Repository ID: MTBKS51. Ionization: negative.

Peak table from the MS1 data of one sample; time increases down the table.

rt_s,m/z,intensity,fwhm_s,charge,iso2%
103,250.841,1.0e1,6,-,-
103,819.012,3.6e1,7,-,-
103,168.887,1.4e1,5,-,-
103,145.048,1.1e1,6,-,-
103,1271.959,7.1e0,3,-,-
104,803.014,4.1e1,4,-,-
104,362.929,3.3e1,4,-,-
104,667.107,2.1e1,4,-,-
104,370.026,1.8e1,5,-,-
104,153.982,9.1e0,4,-,-
104,1223.022,4.6e1,8,-,-
104,247.837,4.4e1,10,-,-
104,137.004,4.0e1,6,-,-
104,301.000,2.5e1,5,-,-
104,240.996,2.3e1,7,-,-
104,388.336,1.9e1,4,-,-
104,636.874,1.7e1,3,-,-
104,114.998,1.4e1,5,-,-
104,883.889,1.3e1,4,-,-
104,520.903,1.1e1,5,-,-
105,210.002,4.3e1,7,-,-
105,750.036,3.8e1,10,-,-
105,308.078,3.6e1,4,-,-
105,225.984,3.4e1,4,-,-
105,452.033,3.2e1,4,-,-
105,1249.131,1.0e1,3,-,-
105,1204.094,2.0e1,4,-,-
105,539.899,1.2e1,4,-,-
106,486.954,4.6e1,5,-,-
106,126.950,9.1e0,3,-,-
106,116.931,1.4e1,4,-,-
106,162.890,7.1e0,5,-,-
106,320.978,6.1e0,3,-,-
107,631.168,4.1e1,3,-,-
107,679.040,1.6e1,3,-,-
107,111.010,6.1e0,5,-,-
108,144.064,9.1e0,4,-,-
108,1045.297,3.5e1,3,-,-
109,337.020,1.4e1,3,-,-
109,604.066,6.1e0,4,-,-
109,128.033,2.9e1,5,-,-
110,312.104,5.3e1,2,-,-
110,430.022,1.1e1,5,-,-
110,404.055,4.6e1,4,-,-
110,120.993,1.7e1,5,-,-
110,1241.364,8.1e0,3,-,-
111,116.928,1.2e1,4,-,-
112,183.013,1.6e1,10,-,-
112,112.986,3.0e0,3,-,-
113,309.113,2.9e1,5,-,-
113,180.064,3.9e1,3,-,-
113,239.060,2.3e1,3,-,-
113,1177.329,8.2e0,4,-,-
114,306.075,4.1e1,9,-,-
114,117.018,2.5e1,2,-,-
114,667.057,2.1e1,3,-,-
114,272.082,1.9e1,3,-,-
114,150.040,1.8e1,4,-,-
114,163.035,9.1e0,3,-,-
114,649.087,3.8e1,4,-,-
114,895.248,2.8e1,3,-,-
114,709.108,2.4e1,2,-,-
114,635.088,2.0e1,4,-,-
115,633.140,1.5e1,4,-,-
115,779.196,2.5e1,4,-,-
115,179.043,1.2e1,6,-,-
115,1340.377,1.1e1,3,-,-
116,326.100,4.6e1,4,-,-
116,341.100,3.0e1,4,-,-
116,152.898,1.1e1,6,-,-
116,426.022,9.1e0,3,-,-
116,1242.352,2.0e1,8,-,-
116,259.009,8.5e0,3,-,-
116,701.983,4.1e0,3,-,-
117,565.036,2.4e1,6,-,-
117,161.040,1.6e1,7,-,-
118,103.918,1.4e1,9,-,-
118,134.986,7.3e0,9,-,-
118,390.030,3.1e1,4,-,-
118,698.091,1.4e1,3,-,-
118,128.038,9.5e0,6,-,-
119,854.250,9.5e0,6,-,-
119,1008.784,6.1e0,5,-,-
119,116.923,1.4e1,4,-,-
120,454.044,2.7e1,3,-,-
120,895.249,2.3e1,3,-,-
120,777.219,1.4e1,3,-,-
120,132.871,1.0e1,6,-,-
120,134.870,1.0e1,5,-,-
120,502.945,9.1e0,4,-,-
120,102.945,1.3e1,11,-,-
120,295.095,1.0e1,4,-,-
121,113.020,1.3e1,5,-,-
121,1007.261,3.2e1,10,-,-
121,548.959,2.6e1,5,-,-
121,1160.321,2.3e1,5,1,-
122,1008.281,2.0e1,5,-,-
122,389.037,2.0e1,6,-,-
122,1079.323,1.7e1,3,-,-
122,1161.842,6.1e0,5,-,-
122,164.894,4.1e0,4,-,-
122,161.043,2.6e1,7,-,-
122,1313.381,2.4e1,4,-,-
123,779.234,2.6e1,3,-,-
123,613.149,1.3e1,5,-,-
123,1232.845,1.1e1,6,-,-
123,1467.949,1.0e1,5,-,-
123,159.890,8.1e0,4,-,-
123,282.085,3.4e1,3,-,-
124,130.086,3.5e1,2,-,-
124,1314.395,1.6e1,7,-,-
124,565.043,2.8e1,4,-,-
124,1466.950,2.0e1,3,-,-
124,1467.436,1.5e1,6,-,-
125,1008.275,1.4e1,4,-,-
125,582.168,1.1e1,5,-,-
125,1773.507,1.2e1,5,-,-
125,1774.580,5.1e0,3,-,-
126,1619.451,1.6e1,5,-,-
126,1151.802,4.1e0,4,-,-
126,1692.001,9.1e0,4,-,-
127,500.964,3.7e1,4,-,-
127,444.010,1.3e1,4,-,-
127,1926.038,9.1e0,5,-,-
127,137.008,4.9e1,28,-,-
127,1232.367,1.5e1,6,-,-
127,454.954,1.3e1,4,-,-
128,1539.452,1.1e1,6,-,-
128,1385.386,1.7e1,5,2,-
128,1466.424,1.1e1,3,-,-
128,1692.485,1.1e1,5,-,-
129,183.020,1.9e1,3,-,-
129,134.867,7.1e0,4,-,-
129,118.995,6.7e0,5,-,-
129,1304.906,3.0e0,4,-,-
129,450.063,1.1e1,3,-,-
129,1466.891,1.0e1,3,-,-
129,1232.867,8.1e0,3,1,-
129,1845.501,6.1e0,3,-,-
129,188.997,4.8e0,4,-,-
130,102.949,1.5e1,4,-,-
130,534.090,4.2e1,3,-,-
130,119.034,4.1e0,5,-,-
131,1241.347,4.1e0,3,-,-
131,437.030,1.5e1,4,-,-
132,452.036,2.5e1,4,-,-
132,447.989,3.9e1,3,-,-
133,113.022,2.1e1,4,-,-
133,306.068,9.1e0,5,-,-
134,116.928,1.5e1,14,-,-
135,377.038,1.8e1,4,-,-
136,668.121,3.8e1,4,-,-
136,175.997,3.6e1,4,-,-
136,128.931,2.5e1,5,-,-
136,101.024,2.2e1,5,-,-
136,1254.983,1.9e1,4,-,-
136,1590.142,3.4e1,3,-,-
136,163.058,3.3e1,4,-,-
136,1627.085,3.2e1,3,-,-
136,1652.099,2.9e1,3,-,-
136,616.046,2.8e1,3,-,-
136,1510.211,2.7e1,3,-,-
136,1295.077,2.4e1,3,-,-
136,1599.082,1.9e1,5,-,-
136,632.064,1.6e1,5,-,-
136,115.019,1.5e1,4,-,-
137,566.060,5.1e1,2,-,-
137,145.050,4.8e1,5,-,-
137,1508.188,4.1e1,3,-,-
137,1157.099,4.0e1,4,-,-
137,373.659,3.9e1,5,-,-
137,583.033,3.6e1,4,-,-
137,1163.192,3.2e1,4,-,-
137,797.016,3.0e1,6,-,-
137,621.888,2.9e1,4,-,-
137,178.986,2.8e1,5,-,-
137,871.084,2.0e1,3,-,-
137,864.997,1.9e1,3,-,-
138,794.010,4.2e1,4,1,-
138,406.048,2.6e1,4,-,-
138,354.028,1.3e1,3,-,-
138,1181.017,3.4e1,3,-,-
138,787.019,3.0e1,5,-,-
138,1643.067,1.5e1,4,-,-
139,720.043,3.5e1,7,-,-
139,899.966,1.5e1,3,-,-
139,721.055,1.4e1,3,-,-
139,802.980,5.0e1,4,-,-
139,555.990,3.7e1,6,-,-
139,557.002,1.2e1,4,-,-
140,345.909,2.7e1,2,-,-
140,152.895,2.5e1,5,-,-
141,388.035,4.7e1,10,-,-
141,442.006,2.4e1,3,-,-
141,183.014,1.8e1,5,-,-
141,231.970,8.1e0,5,-,-
142,116.928,2.0e1,7,-,-
143,611.140,2.2e1,5,-,-
144,482.048,1.1e1,3,-,-
144,456.058,5.1e0,4,-,-
